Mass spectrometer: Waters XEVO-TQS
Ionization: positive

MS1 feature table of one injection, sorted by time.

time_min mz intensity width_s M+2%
4.27 238.316 2.0e6 12 -
4.30 74.059 4.7e6 133 -
4.30 199.319 2.7e6 18 -
4.33 73.675 3.2e6 118 -
4.33 280.834 2.8e6 43 -
4.33 128.878 2.6e6 16 -
4.33 193.684 2.3e6 35 -
4.37 237.100 2.8e6 29 -
4.37 182.350 2.3e6 37 -
4.40 221.860 3.5e6 10 -
4.40 148.987 2.2e6 10 -
4.44 227.303 4.2e6 104 -
4.44 195.157 2.9e6 14 -
4.44 181.774 2.4e6 10 -
4.47 294.792 4.3e6 37 -
4.47 236.459 3.8e6 45 -
4.47 352.931 3.7e6 18 -
4.47 294.600 3.1e6 45 -
4.47 148.923 2.7e6 18 -
4.50 221.732 3.3e6 77 -
4.50 324.695 3.0e6 12 -
4.54 178.188 6.1e6 65 -
4.54 353.123 5.9e6 16 -
4.54 99.740 5.4e6 41 -
4.54 352.995 4.6e6 14 -
4.57 295.113 5.2e6 39 -
4.57 237.420 4.1e6 20 -
4.57 353.251 3.9e6 14 -
4.61 812.352 7.0e6 16 -
4.61 744.749 5.5e6 12 -
4.64 840.136 3.0e7 6 -
4.64 840.456 1.9e7 8 -
4.64 840.840 1.8e7 14 -
4.64 840.584 1.6e7 8 -
4.64 839.944 1.5e7 12 -
4.64 840.520 1.5e7 12 -
4.64 840.072 1.4e7 10 -
4.64 841.864 1.4e7 18 -
4.64 840.264 1.2e7 12 -
4.64 842.889 1.1e7 8 -
4.64 841.096 1.0e7 10 -
4.64 808.255 9.5e6 16 -
4.64 801.661 8.4e6 16 -
4.64 845.513 5.9e6 20 -
4.67 480.279 1.3e8 8 -
4.67 480.215 1.3e8 8 -
4.67 480.151 1.2e8 8 -
4.67 480.086 1.2e8 8 -
4.67 480.343 1.2e8 8 -
4.67 480.407 1.2e8 8 -
4.67 480.471 1.2e8 8 -
4.67 480.022 1.1e8 8 -
4.67 479.894 1.1e8 8 -
4.67 479.958 1.1e8 8 -
4.67 480.535 1.0e8 8 -
4.67 479.830 9.4e7 8 -
4.67 480.599 8.8e7 8 -
4.67 479.766 8.6e7 8 -
4.67 480.663 8.0e7 8 -
4.67 480.727 7.2e7 8 -
4.67 479.702 6.8e7 8 -
4.67 480.791 6.3e7 8 -
4.67 480.855 5.8e7 6 -
4.67 498.269 5.0e7 10 -
4.67 498.141 4.8e7 10 -
4.67 533.354 4.8e7 10 -
4.67 533.418 4.7e7 10 -
4.67 498.205 4.6e7 10 -
4.67 480.919 4.6e7 10 -
4.67 498.013 4.5e7 10 -
4.67 533.226 4.5e7 10 -
4.67 498.077 4.5e7 12 -
4.67 497.885 4.5e7 10 -
4.67 533.162 4.4e7 10 -
4.67 532.970 4.4e7 10 -
4.67 498.333 4.4e7 8 -
4.67 481.303 4.4e7 8 -
4.67 481.111 4.3e7 12 -
4.67 498.397 4.3e7 12 -
4.67 533.546 4.3e7 10 -
4.67 533.290 4.2e7 10 -
4.67 533.482 4.2e7 10 -
4.67 497.949 4.1e7 10 -
4.67 533.098 4.0e7 10 -
4.67 480.983 3.9e7 10 -
4.67 498.589 3.9e7 10 -
4.67 462.288 3.9e7 10 -
4.67 481.047 3.9e7 6 -
4.67 462.160 3.9e7 12 -
4.67 481.239 3.9e7 10 -
4.67 533.034 3.9e7 10 -
4.67 533.610 3.9e7 10 -
4.67 532.905 3.7e7 10 -
4.67 481.175 3.7e7 10 -
4.67 462.224 3.7e7 10 -
4.67 461.968 3.6e7 10 -
4.67 462.352 3.6e7 12 -
4.67 481.367 3.6e7 8 -
4.67 462.096 3.5e7 12 -
4.67 462.032 3.5e7 10 -
4.67 462.416 3.5e7 12 -
4.67 533.674 3.5e7 10 -
4.67 497.821 3.4e7 10 -
4.67 532.842 3.4e7 10 -
4.67 497.757 3.1e7 10 -
4.67 461.904 3.1e7 10 -
4.67 462.480 3.1e7 10 -
4.67 533.738 2.9e7 10 -
4.67 461.840 2.9e7 12 -
4.67 481.559 2.8e7 10 -
4.67 462.544 2.7e7 12 -
4.67 497.693 2.6e7 10 -
4.67 532.778 2.6e7 10 -
4.67 461.776 2.5e7 10 -
4.67 840.200 1.5e7 8 -
4.67 799.996 1.1e7 14 -
4.67 800.060 9.2e6 10 -
4.67 839.816 7.9e6 18 -
4.67 559.987 5.5e6 14 -
4.67 295.369 4.4e6 51 -
4.71 801.597 8.8e6 10 -
4.71 795.771 5.5e6 18 -
4.74 650.960 9.7e6 10 -
4.74 705.313 7.9e6 20 -
4.74 293.256 6.6e6 39 -
4.74 294.985 5.3e6 39 -
4.81 704.865 1.2e7 12 -
4.81 845.705 1.1e7 20 -
4.81 705.057 1.0e7 16 -
4.81 704.673 1.0e7 12 -
4.81 705.441 9.1e6 16 -
4.81 292.936 5.9e6 126 -
4.84 496.284 4.0e7 12 -
4.84 496.092 3.8e7 6 -
4.84 496.156 3.7e7 6 -
4.84 496.412 3.6e7 6 -
4.84 496.477 3.6e7 6 -
4.84 496.028 3.5e7 6 -
4.84 495.964 3.4e7 6 -
4.84 496.348 3.4e7 6 -
4.84 495.836 3.3e7 6 -
4.84 495.900 3.2e7 6 -
4.84 496.220 3.2e7 6 -
4.84 496.541 2.8e7 6 -
4.84 495.772 2.8e7 6 -
4.84 496.605 2.4e7 6 -
4.84 495.708 2.2e7 6 -
4.84 496.669 2.0e7 6 -
4.84 496.733 1.9e7 8 -
4.84 769.396 9.2e6 12 -
4.84 651.280 8.8e6 10 -
4.84 651.088 8.8e6 14 -
4.84 650.832 8.4e6 20 -
4.84 178.060 7.1e6 75 -
4.84 650.640 6.2e6 10 -
4.84 651.345 5.3e6 14 -
4.84 292.744 5.1e6 14 -
4.88 705.505 1.0e7 14 -
4.88 705.121 7.6e6 22 -
4.88 651.024 6.9e6 16 -
4.88 236.459 6.6e6 18 -
4.88 99.676 5.3e6 47 -
4.88 227.239 5.1e6 14 -
4.91 237.932 1.3e7 18 -
4.91 704.993 1.0e7 33 -
4.91 237.996 9.2e6 33 -
4.91 238.124 9.0e6 22 -
4.91 237.676 8.9e6 29 -
4.91 237.740 8.6e6 29 -
4.91 237.804 8.6e6 31 -
4.91 237.868 8.0e6 33 -
4.91 238.188 7.5e6 18 -
4.91 235.307 5.2e6 12 -
4.91 177.739 5.1e6 67 -
4.95 705.185 1.0e7 20 -
4.95 704.609 8.8e6 16 -
4.95 238.060 8.0e6 37 -
4.95 769.076 7.9e6 20 -
4.95 228.071 7.4e6 20 -
4.95 227.879 6.9e6 8 -
4.95 293.064 5.8e6 77 -
4.95 236.523 5.0e6 12 -
4.95 100.252 4.7e6 16 -
4.95 100.188 4.5e6 12 -
4.98 228.135 8.8e6 12 -
4.98 704.737 8.5e6 18 -
4.98 228.199 8.0e6 8 -
4.98 228.007 7.3e6 12 -
4.98 234.410 6.5e6 16 -
4.98 228.263 6.5e6 12 -
4.98 228.327 6.0e6 8 -
4.98 651.152 5.4e6 20 -
4.98 177.675 5.2e6 45 -
5.01 278.465 8.9e6 84 -
5.01 177.996 6.6e6 106 -
5.01 292.872 5.4e6 18 -
5.05 768.948 1.3e7 14 -
5.05 704.929 7.9e6 22 -
5.08 463.760 5.5e7 6 -
5.08 463.888 4.3e7 6 -
